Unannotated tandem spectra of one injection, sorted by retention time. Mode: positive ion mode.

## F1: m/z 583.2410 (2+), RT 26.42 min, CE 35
peak_list <- data.frame(mz = c(319.4340, 350.6376, 361.1238, 450.1236, 451.4316, 454.9459, 471.3975, 472.1791, 478.9976, 491.1446, 538.2049, 539.3175, 548.2695, 565.2846),
  intensity = c(44.8, 46.4, 58.6, 45.1, 38.0, 53.5, 44.6, 82.7, 51.4, 49.4, 75.6, 100.0, 37.8, 62.9))

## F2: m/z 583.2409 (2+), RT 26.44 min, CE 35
peak_list <- data.frame(mz = c(255.4808, 361.3065, 391.2664, 401.1992, 406.9717, 450.1205, 451.3881, 461.3777, 471.6957, 490.3445, 499.8970, 514.8763, 539.0934, 565.3168),
  intensity = c(44.2, 65.4, 40.0, 54.6, 33.9, 88.1, 52.5, 38.9, 63.4, 30.8, 46.4, 31.1, 45.7, 100.0))

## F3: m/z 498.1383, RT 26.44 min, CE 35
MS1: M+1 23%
peak_list <- data.frame(mz = c(275.9977, 335.9887, 360.1208, 378.0329, 438.0572),
  intensity = c(25.5, 34.2, 4.5, 16.0, 100.0))

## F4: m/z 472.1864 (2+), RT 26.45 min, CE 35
peak_list <- data.frame(mz = c(250.0314, 330.9997, 361.0192, 361.7888, 439.0737, 499.2472),
  intensity = c(4.7, 4.5, 100.0, 3.5, 3.5, 5.6))

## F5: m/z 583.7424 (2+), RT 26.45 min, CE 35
peak_list <- data.frame(mz = c(240.6280, 334.1500, 335.1612, 361.0444, 362.0657, 396.4718, 407.2451, 421.1663, 433.2358, 490.7810, 495.0379, 565.4553, 566.3952, 784.9301),
  intensity = c(24.7, 26.5, 22.0, 84.0, 23.5, 30.7, 53.5, 32.3, 26.9, 24.5, 45.2, 44.2, 100.0, 41.6))

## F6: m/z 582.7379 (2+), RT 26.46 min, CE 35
peak_list <- data.frame(mz = c(334.0701, 380.7141, 421.4158, 431.7351, 449.4406, 450.4094, 451.1401, 452.9905, 494.5608, 507.2972, 537.3649, 538.1063, 564.3638, 565.2675),
  intensity = c(57.3, 47.5, 53.7, 41.8, 63.4, 61.7, 96.3, 48.4, 100.0, 92.6, 66.5, 68.2, 51.4, 64.0))

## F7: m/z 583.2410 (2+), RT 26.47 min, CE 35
peak_list <- data.frame(mz = c(226.0045, 230.6642, 273.2403, 361.0868, 407.1125, 421.1987, 454.3168, 479.5424, 501.7379, 547.3083, 564.5103, 565.2479, 621.8408, 766.2942),
  intensity = c(43.3, 48.9, 57.1, 80.1, 53.8, 45.5, 59.6, 52.3, 43.2, 93.9, 53.3, 83.3, 100.0, 45.3))

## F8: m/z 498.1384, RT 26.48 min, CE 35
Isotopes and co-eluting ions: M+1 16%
peak_list <- data.frame(mz = c(275.9619, 335.9789, 360.0627, 378.1093, 420.0090, 438.1021),
  intensity = c(27.0, 32.5, 4.4, 15.9, 3.0, 100.0))

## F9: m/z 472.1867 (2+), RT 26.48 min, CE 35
peak_list <- data.frame(mz = c(250.1022, 330.9536, 361.0329, 499.1477),
  intensity = c(5.6, 3.4, 100.0, 8.6))

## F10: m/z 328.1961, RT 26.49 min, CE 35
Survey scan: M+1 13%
peak_list <- data.frame(mz = c(102.9954, 120.9427, 299.3519, 310.3156),
  intensity = c(8.0, 100.0, 3.2, 15.3))

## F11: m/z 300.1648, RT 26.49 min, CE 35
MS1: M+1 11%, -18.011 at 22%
peak_list <- data.frame(mz = c(103.0549, 120.9892, 138.0539, 281.7064, 282.6866),
  intensity = c(5.8, 100.0, 10.5, 3.3, 52.7))

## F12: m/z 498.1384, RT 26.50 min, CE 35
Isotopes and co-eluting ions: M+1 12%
peak_list <- data.frame(mz = c(276.0157, 335.9620, 337.0895, 360.0911, 378.0500, 438.0222),
  intensity = c(26.0, 30.2, 3.6, 4.0, 17.6, 100.0))

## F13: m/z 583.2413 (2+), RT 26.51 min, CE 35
peak_list <- data.frame(mz = c(270.1045, 303.2363, 361.1563, 442.0787, 448.7090, 479.4020, 489.3551, 507.1936, 520.1329, 538.9698, 546.5709, 565.1063, 571.0554, 673.1217),
  intensity = c(39.8, 36.7, 29.1, 36.8, 40.5, 32.7, 68.5, 100.0, 53.9, 79.1, 59.4, 94.5, 67.6, 28.0))

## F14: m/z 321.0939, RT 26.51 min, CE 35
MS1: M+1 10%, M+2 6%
peak_list <- data.frame(mz = c(162.8738, 210.0959, 214.8434, 218.9371, 229.1335, 231.1366, 236.2916, 255.0516, 260.8496, 274.9915, 285.0677, 291.3141, 293.2492, 303.1128),
  intensity = c(12.1, 45.4, 10.8, 46.5, 16.0, 15.1, 17.2, 22.1, 17.8, 92.7, 11.6, 14.0, 21.3, 100.0))

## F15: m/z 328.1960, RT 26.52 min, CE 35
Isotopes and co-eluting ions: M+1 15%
peak_list <- data.frame(mz = c(102.9824, 121.0181, 310.3059),
  intensity = c(5.4, 100.0, 8.3))

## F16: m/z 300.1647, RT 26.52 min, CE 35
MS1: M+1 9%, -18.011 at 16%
peak_list <- data.frame(mz = c(102.9562, 120.9703, 138.0371, 281.6899, 282.7266),
  intensity = c(5.3, 100.0, 8.2, 7.2, 45.1))

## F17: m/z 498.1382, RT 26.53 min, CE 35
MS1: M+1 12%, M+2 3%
peak_list <- data.frame(mz = c(276.0405, 335.9713, 360.0403, 378.1282, 419.9585, 438.1095),
  intensity = c(22.9, 31.3, 4.1, 16.6, 3.3, 100.0))

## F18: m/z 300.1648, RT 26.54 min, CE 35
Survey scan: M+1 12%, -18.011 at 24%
peak_list <- data.frame(mz = c(103.0153, 120.9933, 137.9987, 281.2668, 281.9930),
  intensity = c(4.2, 100.0, 7.1, 4.2, 8.7))

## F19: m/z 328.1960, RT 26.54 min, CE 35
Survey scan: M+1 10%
peak_list <- data.frame(mz = c(103.0299, 120.9703, 149.0022, 299.3705, 310.3390),
  intensity = c(8.4, 100.0, 3.1, 5.2, 11.9))

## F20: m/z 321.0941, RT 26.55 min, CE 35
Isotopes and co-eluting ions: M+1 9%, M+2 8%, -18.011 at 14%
peak_list <- data.frame(mz = c(145.0160, 163.0705, 172.9890, 205.1296, 210.1833, 222.8169, 233.1991, 240.0454, 261.1197, 275.1653, 284.9926, 291.1432, 303.2410, 304.1248),
  intensity = c(17.8, 20.7, 14.8, 28.2, 65.8, 35.1, 24.9, 15.0, 46.3, 64.3, 26.3, 21.8, 100.0, 34.0))

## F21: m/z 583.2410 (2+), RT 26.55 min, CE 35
peak_list <- data.frame(mz = c(249.3816, 272.9397, 318.7061, 342.8713, 361.0767, 376.4936, 401.2537, 434.8998, 479.1302, 485.0345, 526.4625, 565.1192, 759.0895, 792.2842),
  intensity = c(38.2, 36.6, 37.0, 46.0, 55.8, 34.0, 60.2, 40.3, 51.5, 46.2, 47.6, 100.0, 44.4, 54.4))

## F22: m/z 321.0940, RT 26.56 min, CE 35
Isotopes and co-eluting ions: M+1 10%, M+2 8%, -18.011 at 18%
peak_list <- data.frame(mz = c(158.9133, 201.1763, 210.1288, 214.9464, 218.9880, 231.0979, 236.1830, 261.0612, 273.1654, 275.0450, 285.1416, 293.0532, 303.2324, 312.2355),
  intensity = c(20.9, 43.8, 29.2, 28.3, 44.5, 49.2, 46.5, 60.3, 33.2, 100.0, 22.9, 18.3, 91.2, 18.7))

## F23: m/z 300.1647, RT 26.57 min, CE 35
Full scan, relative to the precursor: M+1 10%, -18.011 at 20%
peak_list <- data.frame(mz = c(103.0655, 121.0105, 137.9983),
  intensity = c(5.5, 100.0, 8.1))

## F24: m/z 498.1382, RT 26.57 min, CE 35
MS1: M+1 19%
peak_list <- data.frame(mz = c(275.9904, 335.9600, 360.1096, 378.0320, 420.1781, 438.1023),
  intensity = c(24.9, 32.4, 4.6, 17.2, 3.7, 100.0))

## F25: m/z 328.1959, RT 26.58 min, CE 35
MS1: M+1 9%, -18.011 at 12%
peak_list <- data.frame(mz = c(102.9357, 120.9513, 282.8200, 310.2480),
  intensity = c(7.1, 100.0, 6.0, 11.5))

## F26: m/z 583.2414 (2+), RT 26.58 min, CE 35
peak_list <- data.frame(mz = c(314.9218, 339.3215, 354.3341, 361.1127, 421.0969, 426.0999, 450.0530, 451.2348, 452.8004, 479.0175, 482.4253, 546.8669, 565.2593, 921.3545),
  intensity = c(18.0, 16.6, 17.9, 31.1, 28.3, 17.9, 44.8, 49.3, 20.7, 16.8, 19.0, 22.3, 100.0, 28.8))

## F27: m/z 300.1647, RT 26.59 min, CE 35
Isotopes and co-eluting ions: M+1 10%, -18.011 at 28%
peak_list <- data.frame(mz = c(103.0094, 120.9903, 138.0576, 282.7197),
  intensity = c(4.0, 100.0, 5.3, 52.3))

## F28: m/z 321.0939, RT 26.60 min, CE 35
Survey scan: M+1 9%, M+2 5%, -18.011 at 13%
peak_list <- data.frame(mz = c(162.9787, 210.0850, 217.0177, 218.9214, 235.0291, 239.9904, 258.1902, 261.0412, 275.0817, 282.1656, 291.1701, 301.1072, 303.0970, 312.0695),
  intensity = c(17.3, 45.2, 9.9, 13.3, 10.7, 12.6, 12.3, 53.3, 51.3, 12.0, 12.6, 24.5, 100.0, 11.3))

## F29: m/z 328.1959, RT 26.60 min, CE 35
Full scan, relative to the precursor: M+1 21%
peak_list <- data.frame(mz = c(103.1314, 120.9718, 299.3205, 309.7854),
  intensity = c(5.8, 100.0, 3.2, 3.9))

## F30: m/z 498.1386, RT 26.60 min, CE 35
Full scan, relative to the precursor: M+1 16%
peak_list <- data.frame(mz = c(275.9688, 336.0016, 360.0206, 378.0659, 438.0099),
  intensity = c(22.7, 31.4, 4.5, 14.3, 100.0))

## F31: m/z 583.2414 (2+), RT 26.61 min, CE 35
peak_list <- data.frame(mz = c(326.2668, 361.2019, 402.2777, 429.3692, 438.1345, 479.2998, 485.1491, 489.1917, 522.9620, 528.3173, 548.0113, 559.6497, 564.2464, 565.3710),
  intensity = c(18.9, 23.4, 11.6, 19.5, 11.7, 17.1, 13.6, 15.8, 21.1, 15.7, 11.5, 22.3, 25.0, 100.0))

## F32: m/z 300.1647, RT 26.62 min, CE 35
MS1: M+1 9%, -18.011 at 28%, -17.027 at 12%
peak_list <- data.frame(mz = c(102.9839, 121.0105, 138.0467, 281.2243, 282.1712, 282.8238),
  intensity = c(4.2, 100.0, 6.1, 4.7, 16.7, 44.4))

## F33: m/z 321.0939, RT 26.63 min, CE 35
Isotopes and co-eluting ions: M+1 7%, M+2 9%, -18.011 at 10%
peak_list <- data.frame(mz = c(158.0439, 163.1508, 214.9239, 218.9378, 225.1204, 231.0541, 236.3000, 243.2016, 261.1148, 270.0488, 275.0141, 285.0333, 291.1028, 303.2387),
  intensity = c(39.1, 21.4, 45.8, 19.0, 20.2, 25.2, 31.2, 23.7, 59.9, 25.6, 38.2, 17.6, 21.5, 100.0))

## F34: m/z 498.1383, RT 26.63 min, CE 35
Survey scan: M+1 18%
peak_list <- data.frame(mz = c(275.9973, 335.9955, 360.1246, 378.0346, 438.0104),
  intensity = c(27.4, 32.3, 4.9, 15.2, 100.0))

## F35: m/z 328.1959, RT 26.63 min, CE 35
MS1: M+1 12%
peak_list <- data.frame(mz = c(103.0262, 121.0535, 166.1067, 310.1443),
  intensity = c(8.6, 100.0, 3.9, 10.6))

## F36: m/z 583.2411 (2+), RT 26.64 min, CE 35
peak_list <- data.frame(mz = c(361.1066, 401.0572, 420.7170, 451.0284, 461.2178, 479.3874, 485.0062, 532.8127, 538.9149, 547.2710, 554.1470, 564.9724, 671.1567, 920.3680),
  intensity = c(58.4, 26.9, 51.9, 44.2, 28.4, 31.1, 67.1, 26.9, 53.1, 30.3, 49.7, 100.0, 28.6, 28.3))

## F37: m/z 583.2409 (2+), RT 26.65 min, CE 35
peak_list <- data.frame(mz = c(277.1075, 361.1544, 363.2929, 393.2416, 399.1316, 421.0946, 423.1401, 479.3571, 484.9510, 564.3056, 565.3796, 566.3481, 574.2680, 598.6970),
  intensity = c(33.1, 100.0, 55.2, 40.3, 68.3, 26.4, 25.7, 42.9, 29.3, 60.6, 96.9, 26.6, 38.8, 33.9))

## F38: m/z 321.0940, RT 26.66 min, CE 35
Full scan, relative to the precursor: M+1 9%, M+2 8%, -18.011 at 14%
peak_list <- data.frame(mz = c(159.0255, 200.9211, 210.2139, 215.0361, 224.9303, 236.1716, 256.0648, 261.0923, 275.1328, 285.0114, 291.0150, 301.1821, 302.2444, 303.1458),
  intensity = c(43.3, 13.9, 27.0, 46.2, 24.6, 12.1, 14.9, 37.8, 61.0, 15.6, 30.7, 34.0, 45.2, 100.0))

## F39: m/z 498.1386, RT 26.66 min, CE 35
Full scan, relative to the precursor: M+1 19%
peak_list <- data.frame(mz = c(276.0160, 335.9456, 337.0650, 360.0731, 378.1324, 420.1707, 438.1150),
  intensity = c(23.4, 31.2, 3.5, 4.2, 16.6, 3.6, 100.0))

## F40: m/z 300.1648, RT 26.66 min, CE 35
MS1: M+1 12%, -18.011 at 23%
peak_list <- data.frame(mz = c(103.0244, 121.0630, 138.0442, 281.2964),
  intensity = c(4.8, 100.0, 7.6, 3.0))

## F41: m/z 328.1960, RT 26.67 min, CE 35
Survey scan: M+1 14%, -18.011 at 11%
peak_list <- data.frame(mz = c(103.0430, 120.9575, 166.1421, 310.3025),
  intensity = c(9.8, 100.0, 4.4, 16.1))

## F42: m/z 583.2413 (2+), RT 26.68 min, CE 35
peak_list <- data.frame(mz = c(293.1177, 321.1238, 350.4724, 361.0729, 409.3419, 420.9888, 451.0989, 483.2313, 539.1736, 540.3436, 547.4854, 560.0943, 564.3814, 565.5316),
  intensity = c(39.8, 47.4, 31.4, 100.0, 37.7, 30.7, 30.4, 40.9, 29.2, 36.8, 30.6, 42.9, 40.5, 57.7))

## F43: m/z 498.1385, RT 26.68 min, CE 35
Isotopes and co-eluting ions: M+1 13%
peak_list <- data.frame(mz = c(276.0079, 336.0034, 360.0250, 378.0444, 420.0351, 438.0602),
  intensity = c(25.1, 33.8, 4.7, 18.2, 3.7, 100.0))

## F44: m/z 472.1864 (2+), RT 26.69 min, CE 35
peak_list <- data.frame(mz = c(250.0427, 331.0648, 361.0125, 361.7112, 499.2242),
  intensity = c(6.2, 4.2, 100.0, 3.2, 6.8))

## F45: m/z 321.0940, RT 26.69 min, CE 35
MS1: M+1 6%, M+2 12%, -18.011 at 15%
peak_list <- data.frame(mz = c(198.9122, 210.1966, 219.1485, 223.2698, 231.1315, 236.2179, 242.2093, 260.8760, 275.1207, 285.2166, 301.0027, 302.1869, 303.2242, 312.0522),
  intensity = c(16.0, 38.1, 27.6, 16.6, 46.3, 33.4, 17.3, 43.6, 46.8, 25.0, 29.0, 19.0, 100.0, 37.6))

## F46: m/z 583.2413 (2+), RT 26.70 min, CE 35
peak_list <- data.frame(mz = c(304.3212, 326.1415, 352.1603, 361.0782, 451.1107, 455.2086, 472.0329, 479.1292, 496.2618, 499.2606, 548.5467, 565.2562, 566.2154, 574.8073),
  intensity = c(9.8, 12.6, 12.9, 100.0, 10.7, 20.3, 49.7, 10.5, 10.3, 12.8, 12.4, 26.0, 14.7, 9.3))

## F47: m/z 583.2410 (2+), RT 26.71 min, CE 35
peak_list <- data.frame(mz = c(259.2042, 361.1108, 421.2487, 464.0632, 471.3001, 472.2556, 479.1442, 492.8987, 509.0302, 550.0417, 564.4708, 565.4007, 573.9832, 765.3218),
  intensity = c(28.6, 85.5, 27.4, 35.5, 43.2, 32.2, 36.2, 37.3, 29.7, 45.7, 96.5, 100.0, 32.0, 29.4))

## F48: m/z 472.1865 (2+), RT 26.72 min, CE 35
peak_list <- data.frame(mz = c(250.0321, 330.9979, 360.9765, 361.9039, 499.2098),
  intensity = c(6.7, 3.3, 100.0, 3.4, 6.4))

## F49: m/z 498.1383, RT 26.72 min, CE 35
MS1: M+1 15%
peak_list <- data.frame(mz = c(276.0868, 335.9633, 360.0753, 378.0355, 438.1001),
  intensity = c(26.9, 34.2, 4.8, 18.2, 100.0))

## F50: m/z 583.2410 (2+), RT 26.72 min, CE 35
peak_list <- data.frame(mz = c(361.0291, 399.3490, 407.1686, 421.4678, 455.1912, 472.1221, 485.0334, 497.1906, 523.0882, 525.9648, 547.3117, 565.3983, 566.3515, 761.4583),
  intensity = c(100.0, 23.2, 38.0, 28.4, 66.6, 91.2, 39.4, 28.7, 23.9, 30.5, 23.0, 93.1, 73.1, 26.3))

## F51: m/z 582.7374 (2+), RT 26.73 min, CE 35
peak_list <- data.frame(mz = c(306.1396, 330.1198, 338.9673, 346.2802, 360.1790, 407.3968, 420.1703, 453.3741, 471.2573, 522.0392, 536.9986, 538.1582, 564.1620, 572.7827),
  intensity = c(26.9, 26.4, 24.2, 30.3, 37.3, 34.3, 29.9, 41.4, 43.9, 26.4, 49.5, 50.4, 100.0, 55.9))

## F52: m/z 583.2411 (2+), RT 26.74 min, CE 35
peak_list <- data.frame(mz = c(352.2386, 361.0547, 401.1706, 405.6867, 407.1599, 421.3200, 422.3478, 462.0670, 479.3008, 544.3433, 564.4478, 565.3310, 575.4949, 643.8903),
  intensity = c(29.6, 95.8, 24.8, 34.7, 78.1, 27.5, 30.2, 29.8, 26.7, 41.3, 53.0, 100.0, 37.8, 37.4))

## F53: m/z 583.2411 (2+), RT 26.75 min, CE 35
peak_list <- data.frame(mz = c(352.2423, 355.5527, 361.1475, 389.5129, 411.3498, 442.3223, 455.2085, 471.8718, 521.3004, 539.3110, 549.2907, 565.0800, 566.3239, 574.6113),
  intensity = c(16.7, 18.3, 27.7, 14.5, 19.8, 15.2, 16.4, 100.0, 16.6, 19.1, 17.2, 32.9, 24.5, 23.3))

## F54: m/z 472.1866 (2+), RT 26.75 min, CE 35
peak_list <- data.frame(mz = c(250.0128, 330.9987, 360.9856, 361.8459, 439.1762, 499.1445),
  intensity = c(5.8, 3.5, 100.0, 3.5, 3.1, 7.9))

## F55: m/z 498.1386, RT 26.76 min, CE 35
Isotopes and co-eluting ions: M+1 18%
peak_list <- data.frame(mz = c(275.9980, 335.9650, 360.0926, 378.1024, 438.0180),
  intensity = c(26.9, 30.8, 5.0, 15.4, 100.0))

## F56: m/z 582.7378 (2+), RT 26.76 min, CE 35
peak_list <- data.frame(mz = c(359.0367, 360.1428, 378.1849, 417.2581, 438.1449, 443.4283, 470.3708, 522.3745, 531.9722, 550.6216, 564.5874, 565.5436, 571.4279, 919.5869),
  intensity = c(68.0, 52.3, 37.8, 60.2, 41.1, 38.2, 55.0, 53.0, 36.1, 53.6, 100.0, 84.8, 56.2, 35.6))

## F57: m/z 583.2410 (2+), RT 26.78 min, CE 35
peak_list <- data.frame(mz = c(254.4832, 340.2093, 407.2564, 420.1686, 447.4075, 452.4179, 478.1382, 522.6723, 537.2006, 558.3652, 564.5862, 565.3708, 574.8270, 919.7124),
  intensity = c(36.4, 25.6, 25.8, 24.1, 43.8, 23.9, 25.3, 46.7, 24.1, 30.9, 80.8, 100.0, 35.5, 42.6))

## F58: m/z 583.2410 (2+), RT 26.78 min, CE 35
peak_list <- data.frame(mz = c(272.3441, 319.2037, 361.1543, 401.0970, 402.4207, 455.0863, 462.6530, 464.4458, 471.8737, 498.7764, 549.1093, 560.8477, 565.6069, 566.3627),
  intensity = c(11.8, 11.2, 98.1, 21.1, 14.0, 20.3, 15.4, 11.1, 100.0, 10.9, 12.9, 25.8, 23.8, 22.4))

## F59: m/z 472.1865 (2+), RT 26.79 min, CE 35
peak_list <- data.frame(mz = c(249.9809, 330.9442, 361.0007, 361.7037, 499.2066),
  intensity = c(7.3, 3.7, 100.0, 3.2, 7.0))

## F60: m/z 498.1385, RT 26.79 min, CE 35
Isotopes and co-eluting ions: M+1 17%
peak_list <- data.frame(mz = c(276.0966, 336.0186, 360.1072, 378.0269, 420.1270, 438.0260),
  intensity = c(25.6, 31.3, 4.0, 17.6, 3.3, 100.0))

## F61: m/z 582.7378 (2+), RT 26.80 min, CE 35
peak_list <- data.frame(mz = c(245.1932, 334.9511, 359.1951, 360.1799, 420.3755, 450.2243, 453.3697, 484.3672, 504.5546, 537.2462, 564.3961, 565.4241, 774.7056, 919.8608),
  intensity = c(27.7, 25.7, 24.1, 100.0, 43.7, 36.3, 43.1, 24.7, 28.3, 24.9, 65.5, 46.7, 26.4, 28.9))

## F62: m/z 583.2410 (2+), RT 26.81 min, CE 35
peak_list <- data.frame(mz = c(329.2485, 358.5497, 375.0021, 407.3148, 421.0358, 449.2416, 464.8101, 509.6974, 518.3838, 538.2191, 547.3249, 552.5825, 564.4333, 565.4749),
  intensity = c(68.7, 76.2, 54.9, 70.8, 74.3, 61.1, 62.9, 66.8, 100.0, 54.6, 64.5, 72.0, 65.5, 78.8))

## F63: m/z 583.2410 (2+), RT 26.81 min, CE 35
peak_list <- data.frame(mz = c(307.6311, 360.9609, 361.8298, 364.3461, 409.2853, 415.4066, 421.0945, 455.0891, 471.9783, 499.1314, 539.5377, 540.4583, 565.3698, 566.3075),
  intensity = c(14.5, 100.0, 19.9, 14.1, 13.6, 11.9, 16.7, 30.8, 40.8, 18.1, 22.6, 14.6, 32.7, 33.5))

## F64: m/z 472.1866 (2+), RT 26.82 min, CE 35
peak_list <- data.frame(mz = c(249.9520, 330.9596, 360.9790, 361.7845, 499.1193),
  intensity = c(7.0, 3.9, 100.0, 3.5, 7.9))

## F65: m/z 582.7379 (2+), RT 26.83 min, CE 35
peak_list <- data.frame(mz = c(258.3853, 306.5934, 359.1228, 385.0269, 407.1922, 421.3715, 433.2895, 502.9902, 522.4496, 538.3337, 563.9980, 565.2153, 566.1226, 573.1409),
  intensity = c(39.2, 30.8, 93.3, 28.6, 37.2, 60.0, 37.9, 37.3, 42.3, 49.0, 100.0, 76.3, 47.9, 33.6))

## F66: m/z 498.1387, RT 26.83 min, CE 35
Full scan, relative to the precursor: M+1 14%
peak_list <- data.frame(mz = c(276.0627, 335.9431, 337.0223, 360.0105, 378.1130, 438.0448),
  intensity = c(25.8, 30.1, 3.2, 4.4, 16.9, 100.0))

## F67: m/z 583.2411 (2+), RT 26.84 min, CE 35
peak_list <- data.frame(mz = c(360.1827, 361.0489, 400.3548, 407.2604, 421.1440, 460.9105, 487.0651, 521.3999, 523.3045, 557.6436, 565.4298, 567.1441, 571.7496, 699.5043),
  intensity = c(39.6, 78.3, 53.9, 78.1, 47.5, 31.8, 36.2, 43.8, 49.6, 45.9, 100.0, 51.7, 35.0, 87.9))

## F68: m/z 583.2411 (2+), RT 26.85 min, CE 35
peak_list <- data.frame(mz = c(307.1456, 331.0004, 333.9496, 352.1009, 361.0120, 361.7953, 399.2146, 421.2558, 471.8616, 478.9507, 503.2258, 565.4702, 566.3046, 575.1689),
  intensity = c(13.0, 12.5, 27.1, 13.3, 67.8, 15.0, 15.1, 20.8, 100.0, 13.2, 14.1, 44.7, 14.3, 23.5))

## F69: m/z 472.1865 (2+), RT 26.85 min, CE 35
peak_list <- data.frame(mz = c(250.0534, 331.0054, 361.0109, 361.7279, 499.1407),
  intensity = c(5.4, 3.6, 100.0, 4.0, 7.5))

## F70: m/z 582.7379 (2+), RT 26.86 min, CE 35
peak_list <- data.frame(mz = c(306.1795, 333.8264, 336.6108, 359.0965, 360.1259, 420.1863, 435.4055, 447.8950, 467.2581, 468.5021, 471.0324, 521.8541, 536.8203, 564.3478),
  intensity = c(28.2, 32.9, 22.3, 50.1, 100.0, 32.7, 22.8, 22.9, 20.7, 20.9, 83.6, 25.9, 21.3, 60.4))

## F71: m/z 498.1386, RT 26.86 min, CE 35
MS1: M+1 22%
peak_list <- data.frame(mz = c(276.0094, 335.9650, 337.1459, 360.0950, 378.1140, 420.1514, 438.0588),
  intensity = c(26.5, 32.9, 3.4, 3.4, 17.4, 3.9, 100.0))

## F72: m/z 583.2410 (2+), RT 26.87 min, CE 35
peak_list <- data.frame(mz = c(305.8252, 318.2470, 360.9629, 420.5643, 435.6591, 450.3902, 454.5117, 471.3116, 479.3651, 539.5381, 544.2205, 554.0236, 564.8642, 574.7671),
  intensity = c(27.2, 26.7, 100.0, 19.3, 22.4, 21.0, 18.5, 31.0, 20.2, 20.4, 39.0, 21.7, 45.5, 33.8))

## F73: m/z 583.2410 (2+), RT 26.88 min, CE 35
peak_list <- data.frame(mz = c(358.0013, 361.0251, 407.0363, 421.3236, 436.0572, 439.2029, 471.7739, 472.7357, 523.4914, 538.6957, 544.0278, 548.0329, 565.3337, 681.1591),
  intensity = c(13.6, 55.1, 13.6, 14.5, 11.1, 11.6, 100.0, 22.2, 15.8, 11.5, 12.7, 11.6, 18.0, 10.8))

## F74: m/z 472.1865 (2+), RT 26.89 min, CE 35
peak_list <- data.frame(mz = c(250.0614, 331.0221, 361.0442, 361.8541, 439.1361, 499.2008),
  intensity = c(7.0, 3.5, 100.0, 3.2, 3.3, 8.2))

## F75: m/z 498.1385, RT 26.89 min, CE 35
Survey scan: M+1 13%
peak_list <- data.frame(mz = c(276.0137, 335.9554, 360.0598, 378.0311, 438.0284),
  intensity = c(25.8, 34.0, 3.6, 17.5, 100.0))

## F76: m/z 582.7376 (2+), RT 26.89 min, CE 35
peak_list <- data.frame(mz = c(231.0704, 334.1005, 359.6561, 360.3004, 400.3505, 416.8054, 420.4174, 432.3738, 449.0941, 463.6429, 536.1860, 564.1764, 565.5215, 570.4604),
  intensity = c(40.7, 31.3, 100.0, 27.9, 39.8, 24.9, 44.6, 27.3, 33.7, 25.1, 25.5, 64.6, 34.7, 27.2))

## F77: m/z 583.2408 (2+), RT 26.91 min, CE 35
peak_list <- data.frame(mz = c(333.9400, 335.1605, 342.2024, 361.0353, 401.5538, 402.2856, 407.1185, 408.8317, 421.0093, 453.0569, 508.6359, 564.6858, 565.3071, 573.7877),
  intensity = c(56.2, 49.6, 32.1, 60.2, 36.3, 32.6, 31.1, 37.1, 57.1, 32.1, 40.3, 38.9, 100.0, 38.0))

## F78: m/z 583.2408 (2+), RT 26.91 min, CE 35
peak_list <- data.frame(mz = c(245.2405, 317.0795, 335.1473, 360.9550, 392.1302, 402.7869, 407.1298, 409.3050, 421.0602, 471.9664, 523.0244, 565.2876, 566.3004, 683.3790),
  intensity = c(30.5, 45.8, 41.1, 79.2, 36.5, 35.3, 35.4, 90.9, 40.2, 60.4, 40.6, 56.8, 100.0, 37.0))

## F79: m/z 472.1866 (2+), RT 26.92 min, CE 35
peak_list <- data.frame(mz = c(250.0299, 360.9982, 361.6589, 499.1070),
  intensity = c(4.9, 100.0, 4.7, 7.1))

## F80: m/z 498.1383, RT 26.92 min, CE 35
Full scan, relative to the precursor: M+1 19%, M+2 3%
peak_list <- data.frame(mz = c(276.0062, 335.9854, 337.1225, 360.0455, 378.0064, 420.0379, 437.9882),
  intensity = c(23.2, 29.8, 3.0, 3.8, 15.3, 3.1, 100.0))

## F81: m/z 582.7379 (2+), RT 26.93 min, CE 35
peak_list <- data.frame(mz = c(245.3417, 317.2370, 334.0350, 359.2120, 360.1876, 400.2411, 406.3201, 409.0330, 420.4343, 536.3760, 552.1791, 564.1024, 565.4024, 573.1554),
  intensity = c(21.5, 43.1, 100.0, 33.4, 52.2, 26.1, 49.8, 47.8, 28.7, 43.4, 29.2, 58.3, 90.0, 28.4))

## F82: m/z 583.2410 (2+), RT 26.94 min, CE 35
peak_list <- data.frame(mz = c(245.1262, 319.2151, 334.2292, 335.1655, 348.4700, 361.1525, 408.9665, 421.1299, 434.0552, 463.3936, 493.2249, 565.4208, 573.4479, 574.5775),
  intensity = c(51.9, 44.1, 73.6, 51.5, 40.9, 100.0, 86.6, 73.9, 41.0, 51.3, 91.2, 73.9, 65.4, 42.7))

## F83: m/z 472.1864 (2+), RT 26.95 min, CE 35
peak_list <- data.frame(mz = c(249.8938, 330.9595, 360.9680, 361.8894, 499.1786),
  intensity = c(5.0, 5.1, 100.0, 3.2, 7.8))

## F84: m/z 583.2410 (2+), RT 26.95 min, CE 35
peak_list <- data.frame(mz = c(229.1293, 334.3374, 361.1945, 402.7632, 409.1661, 421.1821, 450.1500, 471.5912, 554.6924, 559.0941, 565.2836, 566.2532, 572.0977, 735.6285),
  intensity = c(44.6, 47.8, 92.7, 49.1, 76.7, 44.7, 67.2, 100.0, 45.9, 36.8, 70.4, 78.4, 40.4, 43.5))

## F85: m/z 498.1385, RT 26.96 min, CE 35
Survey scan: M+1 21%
peak_list <- data.frame(mz = c(276.0818, 335.9836, 360.0727, 378.1159, 420.1598, 438.0299),
  intensity = c(24.8, 31.8, 4.2, 17.7, 3.1, 100.0))

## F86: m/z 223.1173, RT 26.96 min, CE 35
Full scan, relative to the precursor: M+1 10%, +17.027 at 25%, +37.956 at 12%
peak_list <- data.frame(mz = c(145.0167, 151.9536, 162.8530, 195.1010, 205.0815, 207.1137, 208.9733),
  intensity = c(13.3, 9.2, 100.0, 3.0, 8.4, 22.4, 4.0))

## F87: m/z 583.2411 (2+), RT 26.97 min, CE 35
peak_list <- data.frame(mz = c(245.2236, 361.1493, 400.3763, 403.0324, 407.2268, 421.2011, 449.6693, 457.6841, 492.6381, 503.3689, 523.2137, 565.1937, 721.2404, 919.3699),
  intensity = c(45.6, 76.6, 56.8, 37.3, 43.2, 100.0, 39.3, 34.1, 46.3, 41.8, 37.6, 55.6, 45.5, 35.2))

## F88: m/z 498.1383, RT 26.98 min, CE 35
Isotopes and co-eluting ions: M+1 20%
peak_list <- data.frame(mz = c(276.0395, 335.9924, 360.1265, 378.1232, 419.9829, 438.0315),
  intensity = c(24.2, 32.8, 3.6, 16.9, 3.8, 100.0))

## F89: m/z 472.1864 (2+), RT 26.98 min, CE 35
peak_list <- data.frame(mz = c(249.9830, 331.0430, 361.0027, 361.6948, 499.2436),
  intensity = c(4.1, 3.9, 100.0, 3.2, 7.1))

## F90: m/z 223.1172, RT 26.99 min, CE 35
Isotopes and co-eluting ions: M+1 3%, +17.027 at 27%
peak_list <- data.frame(mz = c(144.9311, 152.0583, 162.8464, 205.1484, 207.0410),
  intensity = c(15.1, 8.5, 100.0, 6.0, 21.6))

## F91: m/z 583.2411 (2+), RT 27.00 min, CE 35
peak_list <- data.frame(mz = c(307.1447, 308.1990, 336.1705, 360.9761, 374.3758, 450.7200, 479.0771, 490.2290, 523.2850, 562.1622, 565.2363, 574.9991, 702.4484, 920.5992),
  intensity = c(37.4, 27.0, 33.3, 49.6, 34.8, 47.0, 35.2, 31.9, 63.2, 33.9, 100.0, 31.9, 45.5, 59.9))

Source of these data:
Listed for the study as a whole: Petroselinum crispum, blank sample
Instrument: LTQ-FT (Thermo Fisher Scientific)
This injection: organism: Petroselinum crispum; tissue: shoot; cultivar: Paramount; treatment: cultivation shelf grown
Project: LC-MS analysis of parsley
